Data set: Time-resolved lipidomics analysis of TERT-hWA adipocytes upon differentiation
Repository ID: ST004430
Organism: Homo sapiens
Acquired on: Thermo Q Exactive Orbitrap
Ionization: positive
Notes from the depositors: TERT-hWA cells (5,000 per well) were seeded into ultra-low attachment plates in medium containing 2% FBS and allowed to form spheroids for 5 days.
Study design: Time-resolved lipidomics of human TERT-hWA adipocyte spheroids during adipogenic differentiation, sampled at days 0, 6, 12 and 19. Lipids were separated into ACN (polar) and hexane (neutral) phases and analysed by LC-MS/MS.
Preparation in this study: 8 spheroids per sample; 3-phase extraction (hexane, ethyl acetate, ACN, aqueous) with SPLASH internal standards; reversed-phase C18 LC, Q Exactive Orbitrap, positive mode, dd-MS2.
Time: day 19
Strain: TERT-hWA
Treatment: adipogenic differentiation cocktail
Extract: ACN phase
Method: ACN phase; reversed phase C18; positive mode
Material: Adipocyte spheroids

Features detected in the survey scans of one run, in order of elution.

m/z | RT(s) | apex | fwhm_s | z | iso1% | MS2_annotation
906.261 | 923 | 5.1e5 | 16 | 1 | 91 |
682.599 | 929 | 1.1e6 | 27 | 1 | 44 | TG 38:1, C41H76O6 [M+NH4]+
687.555 | 929 | 8.6e5 | 27 | 1 | 46 | C41H76O6 [M+Na]+
703.528 | 929 | 2.6e5 | 27 | - | - |
710.631 | 929 | 2.0e5 | 27 | 1 | 50 |
656.584 | 939 | 3.7e5 | 16 | 1 | 44 | C39H74O6 [M+NH4]+
661.539 | 939 | 2.6e5 | 16 | 1 | 55 |
846.294 | 961 | 5.3e5 | 13 | 1 | 78 |
815.702 | 969 | 4.4e5 | 59 | 1 | 50 | SM 42:1;O2, C47H95N2O6P [M+H]+
980.280 | 977 | 2.0e5 | 13 | 1 | 83 |
710.631 | 990 | 2.8e5 | 21 | 1 | 49 | TG 40:1, C43H80O6 [M+NH4]+
715.586 | 990 | 2.6e5 | 21 | 1 | 45 |
795.648 | 1038 | 2.5e5 | 13 | 1 | 54 |
790.693 | 1038 | 2.2e5 | 13 | 1 | 56 |
839.654 | 1099 | 2.9e5 | 13 | 1 | 56 |
823.680 | 1102 | 8.3e5 | 16 | 1 | 58 |
818.725 | 1102 | 8.1e5 | 16 | 1 | 57 |
797.664 | 1110 | 1.2e6 | 19 | 1 | 53 |
813.638 | 1110 | 3.2e5 | 19 | 1 | 57 |
792.709 | 1113 | 1.2e6 | 19 | 1 | 54 |
766.693 | 1115 | 3.1e5 | 19 | 1 | 50 | C47H92NO6+
771.648 | 1115 | 2.8e5 | 16 | 1 | 52 |
846.756 | 1163 | 7.1e5 | 19 | 1 | 58 | TG 50:3, C53H96O6 [M+NH4]+
851.711 | 1163 | 6.6e5 | 16 | 1 | 64 | C53H96O6 [M+Na]+
867.685 | 1163 | 2.4e5 | 13 | 1 | 53 |
820.740 | 1174 | 4.4e6 | 13 | 1 | 58 | TG 48:2, C51H94O6 [M+NH4]+
825.695 | 1174 | 3.8e6 | 13 | 1 | 55 |
841.669 | 1174 | 1.1e6 | 13 | 1 | 54 |
848.770 | 1174 | 4.2e5 | 16 | 1 | 53 |
498.902 | 1176 | 9.6e5 | 915 | - | - |
794.724 | 1182 | 1.2e6 | 19 | 1 | 55 |
799.680 | 1182 | 9.9e5 | 19 | 1 | 57 |
815.654 | 1182 | 2.8e5 | 19 | 1 | 59 |
634.877 | 1198 | 4.6e5 | 901 | - | - |
351.100 | 1214 | 2.7e5 | 909 | - | - |
702.865 | 1217 | 3.2e5 | 885 | - | - |
869.700 | 1235 | 6.9e5 | 16 | 1 | 58 |
876.800 | 1235 | 2.7e5 | 21 | 1 | 52 |
848.771 | 1238 | 2.9e6 | 16 | 1 | 60 | TG 50:2, C53H98O6 [M+NH4]+
853.727 | 1238 | 2.6e6 | 16 | 1 | 57 | C53H98O6 [M+Na]+
874.787 | 1243 | 3.7e5 | 21 | 1 | 64 |
879.742 | 1246 | 3.2e5 | 21 | 1 | 62 |
822.756 | 1248 | 2.4e6 | 16 | 1 | 56 | TG 48:1, C51H96O6 [M+NH4]+
827.711 | 1248 | 2.0e6 | 16 | 1 | 60 | C51H96O6 [M+Na]+
843.685 | 1248 | 5.1e5 | 16 | 1 | 56 |
566.890 | 1256 | 6.5e5 | 904 | - | - |
692.836 | 1256 | 2.7e5 | 893 | - | - |
430.915 | 1259 | 1.4e6 | 920 | - | - |
796.740 | 1259 | 5.2e5 | 16 | 1 | 49 | TG 46:0, C49H94O6 [M+NH4]+
801.695 | 1259 | 4.6e5 | 19 | 1 | 55 | C49H94NaO6+
770.852 | 1259 | 2.1e5 | 859 | - | - |
760.823 | 1270 | 2.1e5 | 899 | - | - |
902.818 | 1291 | 2.9e5 | 27 | 1 | 67 | TG 54:3, C57H104O6 [M+NH4]+
907.774 | 1291 | 2.8e5 | 21 | 1 | 64 |
876.803 | 1299 | 8.0e5 | 19 | 1 | 61 | TG 52:2, C55H102O6 [M+NH4]+
881.758 | 1299 | 7.0e5 | 19 | 1 | 64 | C55H102O6 [M+Na]+
850.787 | 1309 | 9.0e5 | 16 | 1 | 60 |
855.742 | 1309 | 8.3e5 | 16 | 1 | 58 |
871.716 | 1309 | 2.0e5 | 16 | 1 | 58 |
556.861 | 1317 | 4.3e5 | 915 | - | - |
824.771 | 1325 | 4.5e5 | 19 | 1 | 61 |
829.727 | 1325 | 4.2e5 | 19 | 1 | 52 |
317.115 | 1333 | 2.1e5 | 893 | - | - |
624.848 | 1339 | 3.6e5 | 899 | - | - |
393.299 | 1472 | 3.6e5 | 984 | - | - |
354.286 | 1490 | 4.2e5 | 930 | - | - |
548.505 | 1620 | 3.7e6 | 489 | 1 | 38 | C35H66NO3+
331.203 | 1620 | 2.5e5 | 619 | - | - |
545.340 | 1628 | 3.7e5 | 574 | - | - |
328.082 | 1628 | 2.7e5 | 693 | - | - |
308.280 | 1631 | 3.6e5 | 1305 | - | - |
329.005 | 1636 | 2.7e6 | 871 | - | - |
371.316 | 1636 | 7.9e5 | 778 | 1 | 25 | C22H43O4+
419.316 | 1636 | 6.2e5 | 613 | - | - | C26H43O4+
283.264 | 1636 | 4.7e5 | 1368 | - | - | C18H35O2+
284.962 | 1639 | 1.5e6 | 526 | - | - | C6H12Cl3O4P [M+H]+
369.126 | 1639 | 7.0e5 | 786 | - | - | C21H22O4P+
550.511 | 1639 | 3.0e5 | 454 | - | - |
492.406 | 1642 | 5.1e5 | 629 | - | - | C30H54NO4+
275.259 | 1642 | 2.7e5 | 935 | - | - |
291.253 | 1642 | 2.3e5 | 986 | - | - |
391.285 | 1644 | 8.9e6 | 786 | 1 | 27 |
288.956 | 1644 | 4.9e5 | 459 | - | - |
378.249 | 1644 | 3.7e5 | 757 | 1 | 20 |
289.274 | 1644 | 2.6e5 | 919 | 1 | 21 |
251.001 | 1644 | 2.1e5 | 696 | - | - |
279.160 | 1647 | 7.2e6 | 832 | 1 | 18 | C16H23O4+
327.008 | 1647 | 2.9e6 | 861 | - | - |
286.959 | 1647 | 1.5e6 | 459 | - | - |
331.003 | 1647 | 9.0e5 | 797 | - | - |
277.129 | 1647 | 5.6e5 | 957 | - | - | C12H20O7 [M+H]+
259.191 | 1647 | 5.4e5 | 829 | - | - |
251.047 | 1647 | 4.4e5 | 832 | 1 | 15 |
297.243 | 1647 | 3.3e5 | 895 | - | - |
255.160 | 1647 | 3.1e5 | 619 | - | - |
313.144 | 1650 | 3.1e6 | 850 | 1 | 21 | C19H20O4 [M+H]+
313.193 | 1652 | 5.5e5 | 848 | - | - |
478.390 | 1657 | 3.2e5 | 627 | - | - |
271.146 | 1663 | 4.1e5 | 736 | - | - |
361.223 | 1665 | 4.1e5 | 749 | - | - | Tributyl citrate, C18H32O7 [M+H]+
294.155 | 1665 | 2.1e5 | 728 | - | - |
272.186 | 1668 | 2.2e5 | 901 | - | - |
570.459 | 1671 | 3.3e5 | 1072 | - | - | C29H64NO9+
328.012 | 1671 | 2.9e5 | 741 | - | - |
614.485 | 1671 | 2.3e5 | 1187 | - | - |
327.078 | 1684 | 1.2e6 | 842 | - | - |
262.913 | 1687 | 2.0e5 | 271 | - | - |
287.222 | 1703 | 4.6e5 | 659 | - | - |
267.196 | 1705 | 3.0e5 | 962 | - | - |
271.116 | 1708 | 2.1e5 | 778 | - | - |
363.253 | 1711 | 2.0e5 | 659 | - | - |
512.417 | 1740 | 3.0e5 | 1184 | - | - | C26H58NO8+
330.009 | 1740 | 2.9e5 | 746 | - | - |
556.443 | 1753 | 2.2e5 | 1157 | - | - |
255.232 | 1759 | 2.2e5 | 917 | - | - |
318.192 | 1777 | 2.1e5 | 871 | - | - |
437.876 | 1796 | 2.0e5 | 946 | - | - |
482.406 | 1806 | 5.4e5 | 1297 | - | - | C25H56NO7+
554.463 | 1820 | 3.1e5 | 457 | - | - |
342.869 | 1830 | 2.3e5 | 1026 | - | - |
304.249 | 1836 | 7.8e5 | 704 | - | - |
273.185 | 1844 | 3.5e5 | 786 | - | - |
251.186 | 1862 | 6.5e5 | 1176 | - | - | C12H27O5+
526.433 | 1865 | 4.3e5 | 1238 | - | - | C27H60NO8+
425.215 | 1865 | 2.0e5 | 1173 | - | - |
327.142 | 1865 | 1.9e5 | 656 | - | - |
399.230 | 1867 | 3.2e5 | 786 | - | - |
264.254 | 1873 | 2.5e5 | 970 | - | - |
468.390 | 1886 | 3.5e5 | 1176 | - | - |
311.147 | 1894 | 2.1e5 | 789 | - | - |
410.857 | 1899 | 2.7e5 | 1222 | - | - |
553.460 | 1912 | 8.1e5 | 457 | - | - |
441.298 | 1912 | 3.3e5 | 1241 | - | - | C26H42NaO4+
383.205 | 1915 | 7.1e5 | 1262 | - | - |
302.145 | 1918 | 4.3e5 | 973 | - | - |
336.129 | 1918 | 2.7e5 | 994 | - | - |
413.267 | 1920 | 4.4e6 | 1270 | 1 | 26 |
330.220 | 1920 | 2.7e5 | 1305 | - | - |
350.988 | 1928 | 2.3e5 | 754 | - | - |
348.991 | 1934 | 2.6e5 | 840 | - | - |
478.845 | 1934 | 2.3e5 | 1222 | - | - |
284.911 | 1939 | 3.2e5 | 1227 | - | - |
269.136 | 1942 | 2.3e5 | 752 | - | - |
301.141 | 1944 | 2.4e6 | 1064 | - | - |
438.380 | 1944 | 6.1e5 | 1300 | - | - | C23H52NO6+
267.172 | 1944 | 3.9e5 | 1254 | - | - | C12H28O4P+
309.204 | 1944 | 2.6e5 | 725 | - | - |
272.942 | 1947 | 3.8e5 | 422 | - | - |
335.126 | 1952 | 1.2e6 | 1109 | - | - |
420.886 | 1952 | 9.5e5 | 215 | - | - |
340.929 | 1952 | 5.2e5 | 430 | 1 | 15 |
408.917 | 1952 | 4.4e5 | 284 | 1 | 17 |
422.882 | 1952 | 3.3e5 | 220 | - | - |
379.917 | 1952 | 3.2e5 | 236 | - | - |
515.893 | 1952 | 2.8e5 | 141 | - | - |
354.895 | 1952 | 2.7e5 | 282 | - | - |
311.930 | 1952 | 2.4e5 | 247 | - | - |
352.898 | 1955 | 9.1e5 | 260 | - | - |
488.873 | 1955 | 7.7e5 | 194 | - | - |
273.168 | 1955 | 7.6e5 | 332 | 1 | 15 |
556.861 | 1955 | 6.9e5 | 154 | - | - |
624.848 | 1955 | 5.5e5 | 111 | - | - |
692.836 | 1955 | 5.1e5 | 21 | - | - |
299.111 | 1955 | 5.0e5 | 1002 | 1 | 15 | C12H20NaO7+
760.823 | 1955 | 4.4e5 | 13 | - | - |
255.059 | 1955 | 3.8e5 | 1176 | - | - |
447.905 | 1955 | 3.7e5 | 196 | - | - |
476.905 | 1955 | 3.7e5 | 231 | 1 | 21 |
326.379 | 1955 | 3.4e5 | 603 | 1 | 25 |
828.811 | 1955 | 3.4e5 | 16 | - | - |
583.880 | 1955 | 2.6e5 | 53 | - | - |
544.892 | 1955 | 2.6e5 | 186 | 1 | 25 |
612.879 | 1955 | 2.5e5 | 66 | - | - |
896.798 | 1955 | 2.3e5 | 13 | - | - |
490.870 | 1955 | 2.3e5 | 191 | - | - |
558.858 | 1955 | 2.2e5 | 156 | - | - |
651.868 | 1955 | 2.1e5 | 45 | - | - |
697.851 | 1955 | 2.0e5 | 13 | - | - |
964.784 | 1955 | 2.0e5 | 11 | - | - |
362.927 | 1958 | 1.7e7 | 11 | 1 | 6 |
430.915 | 1958 | 1.6e7 | 11 | 1 | 6 |
498.902 | 1958 | 1.2e7 | 11 | 1 | 7 |
566.890 | 1958 | 8.8e6 | 11 | 1 | 9 |
294.939 | 1958 | 8.5e6 | 11 | 1 | 4 |
634.877 | 1958 | 6.7e6 | 11 | 1 | 11 |
702.865 | 1958 | 6.0e6 | 11 | 1 | 11 |
770.852 | 1958 | 4.9e6 | 11 | 1 | 11 |
838.839 | 1958 | 3.5e6 | 11 | 1 | 13 |
906.827 | 1958 | 2.6e6 | 11 | 1 | 14 |
974.815 | 1958 | 2.1e6 | 11 | 1 | 16 |
804.846 | 1958 | 1.5e6 | 11 | 1 | 14 |
736.858 | 1958 | 1.5e6 | 11 | - | - |
1042.802 | 1958 | 1.4e6 | 11 | 1 | 17 |
668.871 | 1958 | 1.2e6 | 11 | - | - |
1110.790 | 1958 | 9.9e5 | 11 | 1 | 19 |
872.833 | 1958 | 9.9e5 | 11 | - | - |
940.821 | 1958 | 9.4e5 | 8 | - | - |
1178.778 | 1958 | 6.7e5 | 11 | - | - |
1008.809 | 1958 | 6.1e5 | 8 | - | - |
1076.796 | 1958 | 4.9e5 | 8 | - | - |
737.360 | 1958 | 4.3e5 | 8 | - | - |
771.354 | 1958 | 4.1e5 | 8 | 2 | 134 |
839.341 | 1958 | 4.0e5 | 8 | 2 | 117 |
805.347 | 1958 | 3.8e5 | 8 | 2 | 55 |
600.883 | 1958 | 3.7e5 | 8 | - | - |
941.323 | 1958 | 3.3e5 | 8 | - | - |
703.366 | 1958 | 3.0e5 | 8 | - | - |
765.838 | 1958 | 2.8e5 | 11 | - | - |
873.335 | 1958 | 2.7e5 | 11 | - | - |
907.329 | 1958 | 2.6e5 | 11 | 2 | 135 |
833.825 | 1958 | 2.3e5 | 11 | - | - |
731.844 | 1958 | 2.2e5 | 11 | - | - |
669.372 | 1958 | 2.1e5 | 8 | - | - |
635.378 | 1958 | 2.1e5 | 8 | - | - |
975.317 | 1958 | 2.1e5 | 11 | 2 | 157 |
799.832 | 1958 | 2.1e5 | 11 | - | - |
446.888 | 1960 | 8.1e5 | 11 | - | - |
378.901 | 1960 | 7.8e5 | 11 | - | - |
300.896 | 1960 | 7.2e5 | 11 | - | - |
368.883 | 1960 | 6.9e5 | 11 | - | - |
436.871 | 1960 | 5.8e5 | 13 | - | - |
514.876 | 1960 | 5.4e5 | 11 | - | - |
504.859 | 1960 | 4.8e5 | 27 | - | - |
310.913 | 1960 | 4.4e5 | 11 | - | - |
582.864 | 1960 | 4.0e5 | 13 | - | - |
324.217 | 1960 | 3.8e5 | 19 | 1 | 19 |
572.847 | 1960 | 3.5e5 | 24 | - | - |
650.851 | 1960 | 3.1e5 | 13 | - | - |
640.834 | 1960 | 2.9e5 | 24 | - | - |
708.821 | 1960 | 2.8e5 | 19 | - | - |
718.838 | 1960 | 2.7e5 | 13 | - | - |
351.100 | 1960 | 2.7e5 | 72 | 1 | 25 |
776.808 | 1960 | 2.5e5 | 11 | - | - |
846.827 | 1960 | 2.2e5 | 11 | - | - |
948.808 | 1960 | 2.2e5 | 11 | - | - |
778.839 | 1960 | 2.1e5 | 13 | 2 | 61 |
786.827 | 1960 | 2.1e5 | 11 | - | - |
744.846 | 1960 | 1.9e5 | 13 | 2 | 62 |
271.033 | 1966 | 2.0e5 | 30 | - | - |
